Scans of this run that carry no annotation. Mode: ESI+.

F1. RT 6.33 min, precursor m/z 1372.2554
peakList <- data.frame(mz = c(763.9040, 588.3177, 489.2485, 461.2552, 377.1731, 376.1676, 229.0991, 201.1060, 153.1036, 120.0803),
  intensity = c(28, 29, 52, 28, 30, 100, 67, 67, 43, 29))

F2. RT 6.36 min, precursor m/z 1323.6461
peakList <- data.frame(mz = c(915.9744, 357.1797, 356.2308, 261.1592, 244.0930, 243.1302, 233.1663, 159.0875, 129.1020, 120.0793),
  intensity = c(26, 26, 30, 24, 24, 31, 42, 22, 100, 35))

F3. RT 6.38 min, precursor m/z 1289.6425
peakList <- data.frame(mz = c(787.9274, 371.1891, 340.1476, 268.1722, 244.0938, 243.1367, 225.1253, 216.0963, 129.1016, 120.0801),
  intensity = c(25, 24, 23, 24, 28, 24, 25, 26, 100, 69))

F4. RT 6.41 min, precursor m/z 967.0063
peakList <- data.frame(mz = c(326.2428, 231.1709, 227.1742, 187.1434, 187.1066, 159.0901, 136.0743, 129.1014, 120.0802, 118.0848),
  intensity = c(39, 44, 55, 36, 33, 49, 51, 100, 100, 38))

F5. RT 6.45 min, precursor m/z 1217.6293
peakList <- data.frame(mz = c(454.2337, 340.1941, 263.1411, 226.1190, 215.1365, 159.0899, 136.0750, 129.1017, 120.0805, 110.0697),
  intensity = c(37, 33, 43, 100, 33, 90, 71, 43, 40, 38))

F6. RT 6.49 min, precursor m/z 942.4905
peakList <- data.frame(mz = c(824.0190, 277.1230, 242.1475, 226.1204, 201.0878, 159.0930, 136.0763, 129.1029, 120.0817, 110.0722),
  intensity = c(36, 33, 32, 28, 28, 39, 49, 100, 72, 39))

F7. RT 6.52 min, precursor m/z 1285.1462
peakList <- data.frame(mz = c(1048.1196, 1047.6272, 1047.1184, 889.0455, 823.5244, 716.4573, 630.4316, 284.1293, 129.1047, 120.0834),
  intensity = c(32, 37, 47, 34, 47, 40, 32, 33, 100, 76))

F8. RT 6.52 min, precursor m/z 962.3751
peakList <- data.frame(mz = c(823.5267, 356.1518, 242.1543, 225.1022, 216.1029, 215.1426, 199.1120, 136.0785, 129.1047, 120.0830),
  intensity = c(30, 29, 32, 31, 48, 38, 32, 40, 100, 82))

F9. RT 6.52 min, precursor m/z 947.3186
peakList <- data.frame(mz = c(889.5479, 824.0275, 823.5289, 716.9587, 277.1235, 259.1104, 216.1021, 187.0750, 129.1044, 120.0830),
  intensity = c(31, 38, 33, 30, 26, 28, 45, 26, 58, 100))

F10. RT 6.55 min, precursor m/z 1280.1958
peakList <- data.frame(mz = c(1047.6177, 1047.1149, 997.0928, 824.0291, 716.4561, 284.1284, 216.1004, 136.0770, 129.1039, 120.0824),
  intensity = c(47, 39, 46, 35, 38, 44, 35, 47, 90, 100))

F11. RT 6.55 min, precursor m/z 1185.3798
peakList <- data.frame(mz = c(824.5240, 824.0178, 716.4581, 284.1287, 189.1258, 136.0771, 132.1041, 129.1039, 120.0821, 110.0721),
  intensity = c(28, 23, 25, 26, 25, 33, 23, 58, 100, 23))

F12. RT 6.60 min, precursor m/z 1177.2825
peakList <- data.frame(mz = c(1048.0895, 1047.5887, 1047.0895, 889.5197, 824.0049, 823.4973, 716.9392, 216.0948, 129.1004, 120.0790),
  intensity = c(32, 38, 40, 32, 38, 40, 31, 32, 100, 89))

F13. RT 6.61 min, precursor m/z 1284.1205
peakList <- data.frame(mz = c(1104.6256, 1047.5907, 889.0151, 716.4341, 284.1201, 242.1449, 189.1211, 136.0741, 129.1017, 120.0785),
  intensity = c(24, 41, 24, 28, 35, 27, 25, 59, 74, 100))

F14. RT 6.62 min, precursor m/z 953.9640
peakList <- data.frame(mz = c(823.9988, 823.4971, 716.4362, 259.1040, 216.0955, 173.1277, 171.0743, 129.1016, 120.0794, 102.0534),
  intensity = c(25, 25, 21, 30, 29, 26, 20, 69, 100, 27))

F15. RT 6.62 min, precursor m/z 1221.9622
peakList <- data.frame(mz = c(656.5843, 656.3292, 284.1205, 226.1157, 191.1181, 189.1195, 136.0744, 129.1008, 120.0790, 110.0697),
  intensity = c(27, 27, 74, 23, 21, 23, 45, 67, 100, 33))

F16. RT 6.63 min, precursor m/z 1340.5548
peakList <- data.frame(mz = c(842.0853, 397.2026, 284.1209, 249.1588, 191.1136, 189.1214, 136.0735, 129.1008, 120.0794, 110.0700),
  intensity = c(34, 42, 69, 30, 33, 36, 55, 70, 100, 30))

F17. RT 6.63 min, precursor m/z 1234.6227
peakList <- data.frame(mz = c(875.1217, 649.3336, 284.1221, 245.0725, 189.1240, 143.1161, 136.0741, 129.1007, 120.0792, 110.0709),
  intensity = c(21, 23, 30, 21, 30, 30, 66, 63, 100, 20))

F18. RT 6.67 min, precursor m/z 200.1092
peakList <- data.frame(mz = c(200.1102, 198.0969, 185.0839, 168.0551, 128.0616, 110.0572, 109.0537, 108.0473, 107.0725, 106.0665),
  intensity = c(43, 7, 9, 8, 8, 7, 100, 19, 14, 16))

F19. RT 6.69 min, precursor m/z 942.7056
peakList <- data.frame(mz = c(824.0217, 823.5203, 716.4493, 286.1436, 259.1089, 216.1009, 215.1416, 129.1040, 120.0824, 110.0727),
  intensity = c(24, 23, 25, 26, 30, 52, 24, 88, 100, 26))

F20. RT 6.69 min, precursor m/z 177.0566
peakList <- data.frame(mz = c(150.0293, 149.0255, 122.0347, 121.0303, 93.0343),
  intensity = c(10, 100, 5, 25, 4))

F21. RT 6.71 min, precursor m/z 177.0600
peakList <- data.frame(mz = c(150.0319, 149.0276, 122.0348, 121.0327, 93.0358),
  intensity = c(12, 100, 5, 27, 4))

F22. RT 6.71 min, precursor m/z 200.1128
peakList <- data.frame(mz = c(200.1116, 198.0972, 185.0863, 138.9906, 117.9424, 110.0626, 109.0560, 108.0477, 107.0757, 106.0699),
  intensity = c(55, 14, 21, 10, 11, 36, 100, 21, 19, 24))

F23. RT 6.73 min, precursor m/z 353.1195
peakList <- data.frame(mz = c(223.0474, 204.0206, 195.0151, 186.0099, 177.0041, 167.9980, 149.0254, 139.0167, 130.0110, 121.0068),
  intensity = c(20, 57, 100, 38, 23, 16, 25, 17, 19, 11))

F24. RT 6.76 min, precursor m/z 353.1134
peakList <- data.frame(mz = c(223.0436, 214.0377, 204.0173, 195.0119, 186.0067, 177.0007, 167.9958, 149.0233, 139.0149, 130.0096),
  intensity = c(12, 12, 40, 100, 34, 19, 13, 25, 12, 17))

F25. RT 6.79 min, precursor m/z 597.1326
peakList <- data.frame(mz = c(393.0520, 317.0764, 300.0666, 299.0647, 287.0429, 282.0582, 281.0526, 269.0376, 233.0146, 227.1095),
  intensity = c(11, 16, 34, 100, 10, 12, 55, 16, 13, 9))

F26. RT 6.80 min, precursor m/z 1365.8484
peakList <- data.frame(mz = c(731.1584, 684.8821, 684.6186, 656.5956, 631.8300, 284.1269, 157.1322, 136.0774, 129.1037, 120.0829),
  intensity = c(38, 46, 39, 36, 38, 100, 44, 98, 41, 92))

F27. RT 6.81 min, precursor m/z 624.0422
peakList <- data.frame(mz = c(622.0394, 558.0248, 540.0137, 477.9959, 476.0014, 393.9765),
  intensity = c(100, 4, 13, 5, 4, 3))

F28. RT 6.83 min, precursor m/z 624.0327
peakList <- data.frame(mz = c(622.0297, 558.0148, 540.0054, 477.9883, 475.9927, 393.9698),
  intensity = c(100, 5, 12, 5, 4, 3))

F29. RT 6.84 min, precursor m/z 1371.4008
peakList <- data.frame(mz = c(713.3824, 324.1288, 284.1220, 219.1094, 189.1223, 183.1474, 136.0749, 129.1012, 120.0804, 110.0714),
  intensity = c(42, 42, 100, 46, 50, 44, 97, 43, 64, 47))

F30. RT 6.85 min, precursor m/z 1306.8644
peakList <- data.frame(mz = c(913.1356, 678.3762, 656.5867, 284.1224, 200.1065, 189.1210, 143.1163, 136.0744, 129.1005, 120.0801),
  intensity = c(31, 29, 32, 68, 30, 49, 31, 93, 86, 100))

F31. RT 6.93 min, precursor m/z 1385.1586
peakList <- data.frame(mz = c(678.3578, 284.1243, 189.1224, 183.1440, 152.0544, 137.0779, 136.0749, 129.1028, 120.0787, 104.0537),
  intensity = c(31, 92, 42, 37, 43, 34, 36, 42, 100, 31))

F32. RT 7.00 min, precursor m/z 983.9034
peakList <- data.frame(mz = c(357.1421, 246.1105, 244.0956, 229.0846, 213.0893, 169.1345, 159.0924, 136.0764, 129.1038, 120.0820),
  intensity = c(39, 25, 50, 27, 25, 23, 49, 42, 100, 61))

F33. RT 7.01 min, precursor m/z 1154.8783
peakList <- data.frame(mz = c(894.4989, 284.1258, 203.0867, 185.1680, 171.1121, 169.1338, 159.0919, 136.0766, 129.1038, 120.0815),
  intensity = c(24, 31, 22, 27, 24, 24, 47, 38, 100, 43))

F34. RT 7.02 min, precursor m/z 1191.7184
peakList <- data.frame(mz = c(470.2277, 357.1772, 357.1442, 246.1105, 244.0954, 229.0847, 228.1376, 227.1054, 191.1037, 120.0817),
  intensity = c(44, 43, 82, 38, 100, 29, 23, 24, 26, 53))

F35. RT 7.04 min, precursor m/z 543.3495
peakList <- data.frame(mz = c(543.3512, 429.0283, 364.2686, 363.2528, 233.2247, 144.1033, 130.0896, 121.1024, 119.0859, 91.0556),
  intensity = c(100, 12, 15, 33, 11, 20, 12, 13, 11, 18))

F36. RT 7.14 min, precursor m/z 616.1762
peakList <- data.frame(mz = c(616.1727, 614.1780, 559.1622, 558.1658, 557.1628, 555.1674, 499.1496, 498.1585, 213.0899, 133.0629),
  intensity = c(100, 8, 4, 17, 41, 3, 2, 2, 3, 3))

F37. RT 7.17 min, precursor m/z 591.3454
peakList <- data.frame(mz = c(591.3461, 411.2477, 395.0135, 388.2339, 331.2034, 159.1143, 157.1048, 147.1184, 145.1001, 144.1001),
  intensity = c(100, 22, 16, 18, 16, 20, 22, 19, 19, 37))

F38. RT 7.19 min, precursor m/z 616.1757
peakList <- data.frame(mz = c(616.1760, 614.1802, 559.1679, 558.1648, 557.1628, 555.1687, 543.1452, 499.1487, 498.1497),
  intensity = c(100, 5, 3, 17, 49, 4, 2, 2, 5))

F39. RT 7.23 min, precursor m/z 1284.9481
peakList <- data.frame(mz = c(661.2300, 616.1732, 403.1599, 393.0889, 278.1162, 244.0879, 143.1161, 136.0748, 129.1017, 120.0800),
  intensity = c(45, 58, 40, 69, 44, 70, 42, 44, 100, 86))

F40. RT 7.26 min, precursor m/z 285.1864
peakList <- data.frame(mz = c(222.0450, 198.0990, 187.9153, 183.0136, 173.1070, 167.1440, 135.0414, 109.1023, 106.0891, 77.0037),
  intensity = c(57, 54, 47, 52, 47, 51, 56, 53, 100, 48))

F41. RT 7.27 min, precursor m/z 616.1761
peakList <- data.frame(mz = c(616.1765, 614.1794, 559.1667, 558.1655, 557.1634, 555.1667, 498.1483),
  intensity = c(100, 5, 3, 14, 42, 2, 3))

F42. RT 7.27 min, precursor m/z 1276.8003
peakList <- data.frame(mz = c(1232.3439, 1231.3453, 1020.5682, 794.4028, 616.1727, 615.1680, 571.1770, 204.1341, 136.0753, 129.1016),
  intensity = c(36, 66, 27, 33, 99, 100, 26, 33, 31, 41))

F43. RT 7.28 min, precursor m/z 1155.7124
peakList <- data.frame(mz = c(794.3966, 616.1705, 522.1312, 326.1715, 318.0514, 244.0927, 204.1319, 136.0749, 129.1015, 120.0811),
  intensity = c(36, 100, 46, 44, 39, 39, 43, 78, 93, 87))

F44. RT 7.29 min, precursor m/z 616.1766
peakList <- data.frame(mz = c(616.1769, 614.1797, 559.1672, 558.1661, 557.1628, 555.1672, 498.1502),
  intensity = c(100, 5, 3, 15, 45, 3, 3))

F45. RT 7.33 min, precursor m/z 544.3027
peakList <- data.frame(mz = c(485.2309, 384.1976, 383.1973, 341.1907, 163.1143, 162.1121, 103.0379),
  intensity = c(13, 3, 7, 7, 10, 100, 3))

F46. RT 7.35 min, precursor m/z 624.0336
peakList <- data.frame(mz = c(622.0296, 558.0151, 540.0051, 477.9889),
  intensity = c(100, 4, 13, 5))

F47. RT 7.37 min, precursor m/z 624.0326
peakList <- data.frame(mz = c(622.0298, 558.0154, 540.0056, 477.9883, 475.9925, 393.9703),
  intensity = c(100, 4, 11, 5, 3, 3))

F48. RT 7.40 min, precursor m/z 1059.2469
peakList <- data.frame(mz = c(676.3474, 676.0132, 675.6790, 652.3344, 328.1577, 271.1389, 258.1088, 257.1238, 200.1025, 129.1020),
  intensity = c(49, 63, 73, 63, 48, 84, 65, 53, 100, 79))

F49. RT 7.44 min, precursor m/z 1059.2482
peakList <- data.frame(mz = c(652.3342, 652.0004, 358.1687, 343.1571, 271.1423, 257.1234, 200.1028, 136.0747, 129.1019, 120.0802),
  intensity = c(32, 36, 28, 37, 43, 29, 79, 28, 100, 34))

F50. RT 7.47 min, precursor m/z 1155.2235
peakList <- data.frame(mz = c(616.1692, 326.1732, 272.1221, 226.1226, 211.1391, 159.0917, 138.0681, 136.0747, 129.1035, 120.0795),
  intensity = c(45, 28, 29, 28, 28, 37, 28, 45, 52, 100))

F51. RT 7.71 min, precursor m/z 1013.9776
peakList <- data.frame(mz = c(326.1663, 286.1352, 260.1118, 244.0925, 216.0952, 215.1400, 159.0922, 136.0747, 129.1006, 120.0794),
  intensity = c(32, 37, 29, 35, 50, 36, 28, 46, 85, 100))

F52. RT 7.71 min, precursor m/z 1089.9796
peakList <- data.frame(mz = c(824.0189, 823.5110, 675.6787, 399.1920, 259.1042, 200.1009, 159.0743, 136.0734, 129.1013, 120.0804),
  intensity = c(41, 50, 46, 42, 41, 65, 47, 39, 69, 100))

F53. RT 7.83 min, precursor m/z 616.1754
peakList <- data.frame(mz = c(616.1752, 614.1781, 559.1665, 558.1663, 557.2424, 557.1615, 555.1692, 544.1481, 543.1435, 498.1500),
  intensity = c(100, 9, 6, 16, 3, 49, 3, 3, 4, 4))

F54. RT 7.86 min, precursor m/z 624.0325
peakList <- data.frame(mz = c(622.0293, 558.0157, 540.0057, 477.9878),
  intensity = c(100, 4, 12, 4))

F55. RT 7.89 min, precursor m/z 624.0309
peakList <- data.frame(mz = c(622.0290, 558.0149, 540.0046, 477.9880),
  intensity = c(100, 3, 11, 5))

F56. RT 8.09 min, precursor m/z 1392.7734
peakList <- data.frame(mz = c(731.1526, 366.1375, 204.0858, 186.0770, 168.0643, 145.0512, 139.0565, 138.0534, 126.0560, 120.0812),
  intensity = c(21, 33, 100, 23, 81, 28, 24, 72, 35, 26))

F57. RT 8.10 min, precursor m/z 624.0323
peakList <- data.frame(mz = c(622.0293, 558.0139, 540.0048, 477.9880, 475.9926, 393.9697),
  intensity = c(100, 5, 13, 5, 3, 4))

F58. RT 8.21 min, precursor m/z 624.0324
peakList <- data.frame(mz = c(622.0297, 558.0153, 540.0052, 477.9886),
  intensity = c(100, 4, 13, 5))

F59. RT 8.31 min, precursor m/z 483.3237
peakList <- data.frame(mz = c(483.3305, 464.3039, 339.2866, 299.2576, 186.0739, 185.0761, 184.0726, 166.0662, 124.9994, 104.1064),
  intensity = c(8, 7, 11, 7, 8, 6, 100, 5, 6, 16))

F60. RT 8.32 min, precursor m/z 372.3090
peakList <- data.frame(mz = c(372.3116, 313.9601, 313.2366, 297.9881, 295.8918, 295.0103, 211.2106, 145.1180, 144.1010, 100.9811),
  intensity = c(100, 15, 37, 24, 14, 15, 27, 13, 21, 13))

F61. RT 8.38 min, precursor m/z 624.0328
peakList <- data.frame(mz = c(622.0294, 558.0153, 540.0055, 477.9890, 475.9915, 393.9690),
  intensity = c(100, 4, 13, 5, 3, 4))

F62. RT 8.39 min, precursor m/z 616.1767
peakList <- data.frame(mz = c(616.1743, 598.1746, 558.1655, 557.1638, 555.1660, 498.1582, 337.2711, 313.2716, 283.0182, 157.0649),
  intensity = c(100, 10, 33, 32, 10, 10, 12, 10, 17, 10))

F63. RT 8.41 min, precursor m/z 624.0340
peakList <- data.frame(mz = c(622.0291, 558.0150, 540.0049, 477.9866, 475.9908, 393.9698),
  intensity = c(100, 4, 13, 4, 3, 3))

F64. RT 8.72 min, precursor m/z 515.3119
peakList <- data.frame(mz = c(478.3285, 460.2514, 459.2466, 415.2183, 314.2751, 313.2724, 184.0723, 162.9458, 146.9809, 104.1064),
  intensity = c(5, 10, 100, 5, 5, 31, 13, 5, 17, 35))

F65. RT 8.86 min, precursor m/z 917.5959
peakList <- data.frame(mz = c(481.3103, 480.3063, 462.2971, 439.3014, 438.2955, 340.2919, 339.2888, 159.0937, 129.1013, 120.0795),
  intensity = c(22, 63, 13, 14, 51, 23, 100, 11, 20, 22))

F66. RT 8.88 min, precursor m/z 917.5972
peakList <- data.frame(mz = c(522.3557, 480.3086, 438.2969, 420.2852, 364.2554, 339.2901, 184.0737, 159.0919, 129.1006, 120.0800),
  intensity = c(21, 100, 63, 21, 20, 77, 21, 35, 60, 42))

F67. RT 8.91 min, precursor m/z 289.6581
peakList <- data.frame(mz = c(259.0105, 256.0020, 252.9532, 240.0966, 184.0730, 180.0770, 170.9136, 124.9982, 104.1063, 102.0897),
  intensity = c(33, 32, 36, 41, 100, 32, 34, 47, 50, 37))

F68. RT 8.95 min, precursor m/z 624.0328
peakList <- data.frame(mz = c(622.0285, 558.0156, 540.0057, 477.9877, 393.9714),
  intensity = c(100, 4, 12, 5, 4))

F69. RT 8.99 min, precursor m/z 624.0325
peakList <- data.frame(mz = c(622.0294, 558.0152, 540.0048, 477.9875, 455.9860),
  intensity = c(100, 4, 11, 5, 3))

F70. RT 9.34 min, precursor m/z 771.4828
peakList <- data.frame(mz = c(771.4828, 504.3099, 341.3028, 201.1233, 187.1474, 184.0722, 159.0887, 136.0753, 120.0817, 103.0490),
  intensity = c(100, 8, 15, 9, 8, 18, 11, 7, 12, 8))

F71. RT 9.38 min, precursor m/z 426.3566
peakList <- data.frame(mz = c(426.3537, 368.2847, 341.2316, 325.3217, 324.3214, 149.1300, 144.1016, 135.1142, 125.0941, 109.1042),
  intensity = c(100, 14, 11, 12, 21, 10, 18, 10, 11, 10))

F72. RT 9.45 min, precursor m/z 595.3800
peakList <- data.frame(mz = c(595.3789, 509.2993, 424.9899, 319.2237, 317.2117, 317.1156, 301.1366, 255.9937, 244.1191, 89.0607),
  intensity = c(100, 4, 5, 14, 6, 5, 9, 4, 6, 5))

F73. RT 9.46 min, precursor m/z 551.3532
peakList <- data.frame(mz = c(551.3534, 489.2421, 425.2153, 208.0004, 200.1013, 199.0940, 185.0762, 184.0725, 125.0001, 104.1087),
  intensity = c(100, 4, 5, 4, 4, 6, 5, 56, 5, 6))

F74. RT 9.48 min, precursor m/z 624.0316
peakList <- data.frame(mz = c(622.0283, 558.0157, 540.0052, 477.9882),
  intensity = c(100, 3, 13, 6))

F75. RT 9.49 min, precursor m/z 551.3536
peakList <- data.frame(mz = c(551.3513, 549.3024, 367.3218, 332.9771, 306.9727, 301.1379, 285.9562, 184.0731, 112.0493, 104.1090),
  intensity = c(100, 7, 6, 5, 5, 7, 6, 75, 5, 9))

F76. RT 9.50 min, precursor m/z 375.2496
peakList <- data.frame(mz = c(375.2499, 327.1995, 296.0592, 270.2283, 248.0543, 240.9060, 232.0541, 223.9504, 216.9178, 119.0874),
  intensity = c(100, 10, 9, 17, 9, 11, 9, 9, 9, 12))

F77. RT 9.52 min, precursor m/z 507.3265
peakList <- data.frame(mz = c(507.3275, 381.2000, 368.3243, 367.3190, 339.2857, 337.3249, 336.3231, 204.9384, 155.0112, 104.1050),
  intensity = c(100, 7, 6, 54, 16, 13, 14, 8, 6, 7))

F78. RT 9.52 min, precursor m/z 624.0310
peakList <- data.frame(mz = c(622.0291, 558.0148, 540.0047, 477.9881, 475.9934, 455.9864, 393.9694),
  intensity = c(100, 5, 13, 6, 3, 3, 4))

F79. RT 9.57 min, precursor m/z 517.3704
peakList <- data.frame(mz = c(517.3696, 487.0334, 284.1694, 267.9712, 221.1187, 184.0714, 168.9761, 136.0651, 133.0867, 104.1071),
  intensity = c(100, 4, 4, 4, 5, 11, 5, 4, 5, 4))

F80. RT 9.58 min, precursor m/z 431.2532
peakList <- data.frame(mz = c(429.5012, 429.3180, 399.2796, 347.1476, 347.0327, 336.9644, 273.8372, 169.0249, 113.0016, 94.9884),
  intensity = c(8, 100, 8, 8, 8, 8, 8, 21, 26, 11))

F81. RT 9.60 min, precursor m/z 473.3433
peakList <- data.frame(mz = c(473.3441, 419.2698, 377.2694, 375.6726, 229.1052, 197.9120, 181.0600, 178.0957, 117.9600, 115.9648),
  intensity = c(100, 4, 4, 4, 4, 5, 4, 4, 4, 4))

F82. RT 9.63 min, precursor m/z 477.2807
peakList <- data.frame(mz = c(477.2827, 474.3465, 454.7435, 307.0285, 306.2821, 254.8818, 201.1600, 170.0527, 136.0628, 117.9585),
  intensity = c(100, 12, 8, 7, 7, 7, 8, 7, 6, 6))

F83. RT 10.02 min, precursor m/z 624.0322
peakList <- data.frame(mz = c(622.0288, 558.0132, 540.0050, 477.9876, 455.9856, 393.9691),
  intensity = c(100, 5, 12, 6, 3, 4))

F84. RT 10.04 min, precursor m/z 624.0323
peakList <- data.frame(mz = c(622.0291, 558.0161, 540.0045, 477.9887, 475.9925, 393.9691),
  intensity = c(100, 4, 14, 5, 3, 3))

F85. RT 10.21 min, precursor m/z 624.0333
peakList <- data.frame(mz = c(622.0287, 558.0149, 540.0047, 477.9882, 475.9931),
  intensity = c(100, 4, 12, 4, 3))

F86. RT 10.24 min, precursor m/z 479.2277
peakList <- data.frame(mz = c(479.2274, 419.1828, 359.1680, 341.3020, 339.2846, 251.9485, 237.9872, 203.0392, 193.0535, 189.0969),
  intensity = c(100, 5, 6, 8, 6, 5, 5, 5, 5, 7))

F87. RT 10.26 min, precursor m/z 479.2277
peakList <- data.frame(mz = c(479.2258, 440.0537, 371.9411, 260.1044, 242.0677, 190.0384, 179.0201, 177.0151, 176.9886, 175.9008),
  intensity = c(100, 9, 8, 9, 11, 14, 9, 13, 9, 11))

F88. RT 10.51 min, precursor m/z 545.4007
peakList <- data.frame(mz = c(545.3992, 528.4766, 488.5523, 385.2803, 369.2813, 335.1861, 282.9844, 182.1184, 155.1178, 106.0509),
  intensity = c(100, 14, 13, 14, 13, 16, 13, 14, 14, 15))

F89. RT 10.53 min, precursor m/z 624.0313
peakList <- data.frame(mz = c(622.0286, 558.0154, 540.0042, 477.9882, 393.9691),
  intensity = c(100, 5, 13, 5, 4))

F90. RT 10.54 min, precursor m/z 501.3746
peakList <- data.frame(mz = c(501.3745, 473.2092, 308.0010, 307.9661, 294.2425, 243.2256, 188.0486, 181.0095, 128.0392, 115.9629),
  intensity = c(100, 14, 11, 10, 12, 10, 10, 10, 11, 10))

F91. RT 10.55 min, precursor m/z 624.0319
peakList <- data.frame(mz = c(622.0281, 558.0151, 540.0047, 477.9870, 475.9921, 393.9685),
  intensity = c(100, 5, 12, 5, 3, 4))

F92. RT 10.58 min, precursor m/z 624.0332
peakList <- data.frame(mz = c(622.0292, 558.0150, 540.0052, 477.9873, 475.9914, 455.9865, 393.9699),
  intensity = c(100, 5, 12, 5, 4, 3, 4))

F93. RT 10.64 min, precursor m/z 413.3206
peakList <- data.frame(mz = c(413.3217, 331.2382, 305.8209, 252.9843, 247.9729, 226.1690, 172.9890, 131.0049, 121.1002, 112.9991),
  intensity = c(100, 6, 6, 6, 6, 7, 7, 7, 6, 11))

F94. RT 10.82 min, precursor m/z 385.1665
peakList <- data.frame(mz = c(203.0125, 197.0086, 189.0077, 166.9998, 165.0193, 164.9963, 154.9987, 153.9907, 142.9986, 140.9846),
  intensity = c(51, 58, 54, 61, 50, 55, 62, 52, 50, 100))

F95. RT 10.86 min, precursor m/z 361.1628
peakList <- data.frame(mz = c(211.0218, 185.0071, 181.0127, 174.9881, 169.0124, 167.0027, 154.9973, 142.9953, 140.9854, 130.9988),
  intensity = c(52, 67, 49, 57, 69, 46, 100, 43, 100, 74))

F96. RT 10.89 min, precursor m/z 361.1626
peakList <- data.frame(mz = c(185.0072, 182.9939, 181.0129, 170.9938, 166.9979, 164.9929, 157.0123, 154.9965, 140.9850, 130.9971),
  intensity = c(65, 48, 48, 47, 83, 77, 66, 100, 83, 49))

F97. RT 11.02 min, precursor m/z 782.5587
peakList <- data.frame(mz = c(782.5608, 722.4883, 721.4760, 599.4890, 597.4762, 475.2369, 184.0718, 159.0900, 146.9798, 129.1008),
  intensity = c(8, 9, 9, 14, 8, 8, 100, 17, 44, 14))

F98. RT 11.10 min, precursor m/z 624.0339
peakList <- data.frame(mz = c(622.0289, 558.0151, 540.0050, 477.9883, 413.9759),
  intensity = c(100, 4, 12, 5, 3))

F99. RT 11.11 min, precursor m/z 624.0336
peakList <- data.frame(mz = c(622.0292, 558.0155, 540.0046, 477.9879, 475.9931, 393.9693),
  intensity = c(100, 4, 14, 6, 3, 3))

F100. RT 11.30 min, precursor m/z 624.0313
peakList <- data.frame(mz = c(622.0291, 558.0161, 540.0052, 477.9875, 475.9921),
  intensity = c(100, 4, 10, 4, 3))

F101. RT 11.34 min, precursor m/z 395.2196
peakList <- data.frame(mz = c(313.1674, 199.0025, 189.0051, 185.0110, 181.0527, 174.9896, 173.0116, 158.9951, 156.9782, 130.9985),
  intensity = c(47, 50, 50, 47, 39, 100, 44, 50, 48, 43))

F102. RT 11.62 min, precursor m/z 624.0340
peakList <- data.frame(mz = c(622.0303, 558.0161, 540.0067, 477.9879, 475.9937, 393.9713),
  intensity = c(100, 5, 12, 5, 4, 4))

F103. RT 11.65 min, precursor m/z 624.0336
peakList <- data.frame(mz = c(622.0303, 558.0172, 540.0064, 477.9889, 475.9947),
  intensity = c(100, 5, 14, 5, 3))

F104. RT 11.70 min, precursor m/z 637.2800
peakList <- data.frame(mz = c(637.2763, 583.2264, 582.2195, 581.2180, 525.1576, 469.0971, 394.0794, 393.0723, 338.0139, 337.0099),
  intensity = c(18, 10, 26, 100, 44, 10, 12, 29, 10, 28))

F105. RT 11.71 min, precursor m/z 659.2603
peakList <- data.frame(mz = c(659.2610, 509.8727, 509.2381, 420.4297, 391.1384, 338.1754, 159.0682, 133.0167, 131.9825, 128.0525),
  intensity = c(100, 8, 8, 8, 8, 10, 9, 9, 11, 9))

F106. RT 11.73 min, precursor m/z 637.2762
peakList <- data.frame(mz = c(637.2778, 582.2184, 581.2166, 526.1577, 525.1555, 393.0687, 338.0115, 337.0086, 239.0354, 147.1088),
  intensity = c(37, 42, 100, 22, 57, 54, 12, 50, 11, 14))

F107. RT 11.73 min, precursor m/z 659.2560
peakList <- data.frame(mz = c(659.2562, 638.2764, 391.1369, 380.2521, 325.1673, 302.1293, 289.1276, 182.1615, 175.0032, 120.0779),
  intensity = c(100, 6, 6, 5, 9, 6, 5, 6, 6, 6))

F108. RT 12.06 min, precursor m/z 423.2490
peakList <- data.frame(mz = c(359.2096, 198.9992, 189.0047, 177.0029, 174.9899, 173.0102, 170.9960, 158.9946, 157.0155, 156.9787),
  intensity = c(45, 40, 100, 48, 68, 85, 87, 56, 57, 40))

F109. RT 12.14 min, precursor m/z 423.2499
peakList <- data.frame(mz = c(341.1932, 199.0003, 189.0070, 187.0246, 185.0091, 174.9916, 173.0108, 170.9941, 167.0347, 158.9932),
  intensity = c(85, 54, 55, 59, 56, 60, 100, 65, 58, 48))

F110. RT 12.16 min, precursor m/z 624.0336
peakList <- data.frame(mz = c(622.0286, 558.0162, 540.0052, 477.9886, 475.9924, 413.9749, 393.9692),
  intensity = c(100, 4, 13, 6, 3, 3, 4))

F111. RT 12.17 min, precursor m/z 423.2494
peakList <- data.frame(mz = c(359.2083, 343.1932, 341.1958, 195.0647, 189.0040, 174.9889, 173.0105, 170.9946, 158.9949, 130.9993),
  intensity = c(41, 37, 46, 35, 68, 74, 60, 44, 100, 45))

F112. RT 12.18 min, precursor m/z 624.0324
peakList <- data.frame(mz = c(622.0288, 558.0139, 540.0051, 477.9876),
  intensity = c(100, 4, 12, 5))

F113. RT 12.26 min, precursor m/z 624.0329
peakList <- data.frame(mz = c(622.0289, 558.0150, 540.0054, 477.9883, 475.9934, 393.9693),
  intensity = c(100, 4, 14, 6, 4, 3))

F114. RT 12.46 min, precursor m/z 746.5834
peakList <- data.frame(mz = c(744.6019, 606.5634, 605.5604, 604.5356, 568.6021, 284.8232, 267.2747, 247.2487, 227.0693, 184.0767),
  intensity = c(8, 13, 30, 7, 6, 9, 8, 8, 6, 100))

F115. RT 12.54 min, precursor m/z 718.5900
peakList <- data.frame(mz = c(536.5148, 519.5031, 518.5010, 506.4950, 282.2844, 272.2598, 264.2729, 252.2716, 185.0787, 184.0763),
  intensity = c(20, 30, 51, 17, 21, 18, 72, 16, 18, 100))

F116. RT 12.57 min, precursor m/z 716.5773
peakList <- data.frame(mz = c(536.5131, 520.5156, 519.5038, 518.5010, 506.4984, 282.2840, 265.2752, 264.2729, 252.2715, 184.0762),
  intensity = c(16, 14, 9, 25, 10, 13, 20, 100, 35, 39))

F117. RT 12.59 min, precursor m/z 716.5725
peakList <- data.frame(mz = c(537.5068, 536.5087, 519.4995, 518.4938, 506.4999, 282.2810, 265.2744, 264.2703, 252.2694, 184.0748),
  intensity = c(11, 16, 13, 30, 13, 15, 31, 100, 26, 39))

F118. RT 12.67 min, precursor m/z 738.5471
peakList <- data.frame(mz = c(738.5444, 735.5534, 556.1161, 277.1001, 186.0798, 185.8852, 185.0762, 184.0727, 146.9802, 102.0928),
  intensity = c(100, 4, 5, 4, 7, 6, 8, 59, 9, 5))

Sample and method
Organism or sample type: Homo sapiens
Instrument: maXis
Study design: Human gastrointestinal mucosal biopsies and stool were profiled by untargeted LC-MS metabolomics. Aqueous and organic extraction fractions were measured separately.
Material: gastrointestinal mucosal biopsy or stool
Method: aqueous extract, maXis
Study: Human dataset
Repository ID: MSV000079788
